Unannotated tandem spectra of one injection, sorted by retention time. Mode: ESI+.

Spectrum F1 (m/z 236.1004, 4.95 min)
77.040, int 3
95.051, int 2
105.035, int 100
112.993, int 2
153.023, int 9
163.076, int 18
171.034, int 4
183.033, int 2
189.043, int 8
201.046, int 2
209.050, int 7
227.060, int 9

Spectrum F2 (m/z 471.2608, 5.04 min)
97.068, int 3
125.096, int 3
133.103, int 3
153.129, int 2
163.116, int 3
179.003, int 3
181.124, int 4
227.129, int 5
233.080, int 29
234.084, int 6
247.088, int 3
249.147, int 3
259.091, int 3
261.111, int 100
262.115, int 19
265.144, int 2
275.127, int 4
469.247, int 3

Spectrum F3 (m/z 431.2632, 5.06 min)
125.097, int 1
133.103, int 1
149.060, int 1
149.098, int 1
183.101, int 1
193.122, int 1
209.118, int 1
233.082, int 1
247.089, int 1
261.111, int 1
371.244, int 1
372.246, int 1
387.209, int 1
389.233, int 1
411.233, int 1
429.191, int 1
429.283, int 1
431.263, int 100

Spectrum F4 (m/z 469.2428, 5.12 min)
125.097, int 3
151.074, int 3
163.111, int 3
195.105, int 2
197.014, int 2
225.112, int 2
233.079, int 29
235.078, int 2
245.142, int 3
259.090, int 2
261.111, int 100
262.113, int 13
267.121, int 2
281.137, int 3
466.247, int 3
467.224, int 7
467.263, int 9
469.244, int 22

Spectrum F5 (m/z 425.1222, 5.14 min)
105.035, int 8
109.065, int 1
125.099, int 1
135.082, int 2
145.056, int 1
149.061, int 13
159.064, int 1
163.076, int 14
173.096, int 2
209.118, int 1
217.144, int 2
233.082, int 3
270.120, int 1
303.081, int 2
422.272, int 2
423.235, int 3
423.281, int 2
425.122, int 100

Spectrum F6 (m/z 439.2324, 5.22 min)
93.071, int 10
97.099, int 12
105.036, int 7
109.100, int 7
123.080, int 7
131.085, int 9
149.060, int 10
161.131, int 8
163.113, int 9
185.131, int 8
201.128, int 9
211.094, int 11
233.079, int 20
267.117, int 8
436.275, int 73
437.202, int 10
437.277, int 34
439.231, int 100

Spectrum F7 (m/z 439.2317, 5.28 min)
97.066, int 4
105.033, int 9
109.065, int 6
125.097, int 5
127.076, int 6
149.062, int 12
149.093, int 4
157.103, int 5
161.137, int 5
167.068, int 5
177.130, int 6
193.086, int 4
227.065, int 4
233.080, int 28
436.278, int 38
437.217, int 8
437.266, int 15
439.232, int 100

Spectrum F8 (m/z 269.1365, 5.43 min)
100.992, int 15
108.961, int 24
110.976, int 46
112.954, int 13
119.088, int 13
126.971, int 13
128.985, int 17
144.982, int 21
146.998, int 15
149.051, int 30
162.993, int 19
167.060, int 18
183.035, int 26
201.043, int 30
219.055, int 63
237.066, int 43
267.156, int 22
269.136, int 100

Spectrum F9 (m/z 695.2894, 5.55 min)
169.102, int 5
227.128, int 5
253.161, int 26
339.213, int 4
351.213, int 5
359.144, int 4
373.196, int 5
395.185, int 5
455.207, int 5
515.221, int 11
575.248, int 19
576.253, int 8
635.269, int 57
636.269, int 22
637.273, int 5
693.316, int 5
693.381, int 4
695.290, int 100

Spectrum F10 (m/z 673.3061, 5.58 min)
143.086, int 13
169.103, int 26
195.118, int 32
211.147, int 22
253.159, int 100
254.160, int 14
313.179, int 38
314.190, int 14
343.152, int 15
351.215, int 19
398.241, int 26
490.216, int 14
550.235, int 32
610.256, int 49
611.254, int 16
670.277, int 76
671.280, int 33
671.365, int 14

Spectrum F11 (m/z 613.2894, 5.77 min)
125.096, int 8
227.127, int 44
245.070, int 13
263.080, int 16
283.084, int 8
301.096, int 20
425.183, int 99
426.188, int 29
427.193, int 9
443.198, int 10
453.175, int 30
454.186, int 10
471.191, int 19
493.237, int 8
551.242, int 8
553.254, int 9
611.306, int 32
613.287, int 100

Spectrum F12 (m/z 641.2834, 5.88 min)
227.127, int 59
228.129, int 11
263.080, int 18
301.095, int 11
321.204, int 13
328.189, int 23
335.215, int 12
337.234, int 18
341.192, int 14
345.162, int 11
453.178, int 45
454.188, int 15
471.190, int 38
638.373, int 13
639.280, int 11
639.333, int 23
639.378, int 15
641.281, int 100

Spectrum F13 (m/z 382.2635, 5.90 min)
129.052, int 3
171.063, int 100
172.067, int 10
173.078, int 27
213.035, int 3
355.181, int 2
382.263, int 55

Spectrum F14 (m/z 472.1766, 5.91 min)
95.050, int 9
98.977, int 11
105.069, int 18
116.986, int 7
133.086, int 7
143.085, int 8
149.061, int 7
159.045, int 8
163.074, int 9
163.112, int 7
233.077, int 33
241.097, int 12
261.108, int 100
262.111, int 15
287.195, int 7
295.156, int 7
355.162, int 10
415.185, int 16

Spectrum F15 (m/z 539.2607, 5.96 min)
95.085, int 3
105.071, int 44
149.058, int 3
149.097, int 4
151.117, int 3
155.106, int 4
167.105, int 4
175.113, int 2
187.052, int 100
188.055, int 17
205.060, int 3
227.128, int 5
243.115, int 19
244.121, int 5
261.128, int 3
287.175, int 3
299.177, int 6
537.306, int 5

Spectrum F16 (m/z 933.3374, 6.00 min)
451.036, int 3
469.046, int 11
470.050, int 2
619.223, int 100
620.226, int 35
621.225, int 11
622.226, int 3
637.233, int 12
638.237, int 4

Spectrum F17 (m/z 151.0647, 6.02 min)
77.040, int 24
78.043, int 2
81.035, int 2
95.050, int 10
105.034, int 100
106.037, int 14
149.059, int 18

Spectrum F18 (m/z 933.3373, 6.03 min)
451.036, int 4
469.046, int 10
470.050, int 2
619.223, int 100
620.226, int 35
621.224, int 11
622.226, int 2
637.232, int 12
638.236, int 4

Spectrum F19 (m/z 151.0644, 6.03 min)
77.040, int 26
78.043, int 3
81.035, int 2
95.050, int 11
105.034, int 100
106.038, int 14
149.060, int 17

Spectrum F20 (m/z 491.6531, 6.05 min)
105.034, int 54
106.037, int 4
149.060, int 85
150.063, int 9
160.991, int 8
179.001, int 9
197.012, int 10
215.022, int 11
249.043, int 5
267.053, int 9
285.064, int 9
334.094, int 100
335.097, int 12
345.064, int 4
371.079, int 20
389.089, int 11
475.105, int 46
476.108, int 13

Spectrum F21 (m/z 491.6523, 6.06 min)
105.034, int 60
106.037, int 5
149.060, int 90
150.063, int 10
160.991, int 10
179.001, int 11
197.012, int 12
215.022, int 12
249.043, int 6
267.053, int 10
285.064, int 10
334.095, int 100
335.097, int 11
345.063, int 5
371.079, int 21
389.090, int 11
475.105, int 47
476.108, int 13

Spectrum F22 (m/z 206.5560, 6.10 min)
77.040, int 12
81.034, int 5
95.049, int 9
105.034, int 100
106.038, int 7
117.001, int 6
147.983, int 17
160.991, int 56
162.002, int 4
165.995, int 12
179.001, int 59
179.971, int 4
180.007, int 6
184.003, int 11
197.011, int 83
199.046, int 3
201.009, int 3
202.015, int 6

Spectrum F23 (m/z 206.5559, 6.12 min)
77.040, int 14
81.035, int 3
95.050, int 4
96.053, int 3
105.034, int 100
106.037, int 9
117.001, int 4
147.983, int 13
160.991, int 63
161.995, int 5
165.993, int 10
179.001, int 50
180.001, int 3
184.003, int 11
197.011, int 68
198.019, int 9
201.001, int 3
202.015, int 3

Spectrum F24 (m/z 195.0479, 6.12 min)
77.040, int 24
78.042, int 5
81.031, int 4
91.055, int 5
95.048, int 8
105.034, int 100
106.038, int 7
107.049, int 7
117.003, int 9
123.044, int 3
135.044, int 14
147.982, int 18
160.991, int 34
165.994, int 17
179.000, int 61
180.001, int 4
184.003, int 18

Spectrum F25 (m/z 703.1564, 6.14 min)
149.059, int 9
179.001, int 2
197.011, int 3
215.021, int 4
249.042, int 2
267.052, int 5
285.062, int 6
371.079, int 4
389.043, int 32
390.048, int 7
391.042, int 11
407.054, int 100
408.057, int 21
409.052, int 37
410.054, int 6
425.063, int 3

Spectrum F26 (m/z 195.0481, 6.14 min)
71.951, int 4
77.039, int 21
93.001, int 5
95.051, int 10
105.034, int 100
106.051, int 5
107.051, int 12
117.001, int 12
135.044, int 24
147.983, int 12
160.990, int 60
165.992, int 24
179.001, int 98
184.004, int 18

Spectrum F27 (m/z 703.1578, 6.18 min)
149.059, int 6
215.021, int 2
267.054, int 4
285.064, int 6
337.100, int 3
371.077, int 3
389.044, int 32
390.047, int 7
391.041, int 11
407.054, int 100
408.057, int 22
409.051, int 37
410.054, int 6
425.064, int 2

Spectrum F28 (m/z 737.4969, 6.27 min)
337.103, int 1
381.199, int 1
383.271, int 1
614.275, int 1
674.294, int 2
675.296, int 1
734.312, int 3
735.318, int 1
737.497, int 100

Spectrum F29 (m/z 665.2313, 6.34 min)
337.102, int 48
338.106, int 9
351.118, int 100
352.121, int 22
353.125, int 3

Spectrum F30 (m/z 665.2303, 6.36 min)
337.102, int 71
338.105, int 16
351.118, int 100
352.121, int 21
353.124, int 3

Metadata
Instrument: maXis
Material: swab
Project: International Space Station Swab Testing - Maxis
Tags: International Space Station, ISS, Swabs, Test
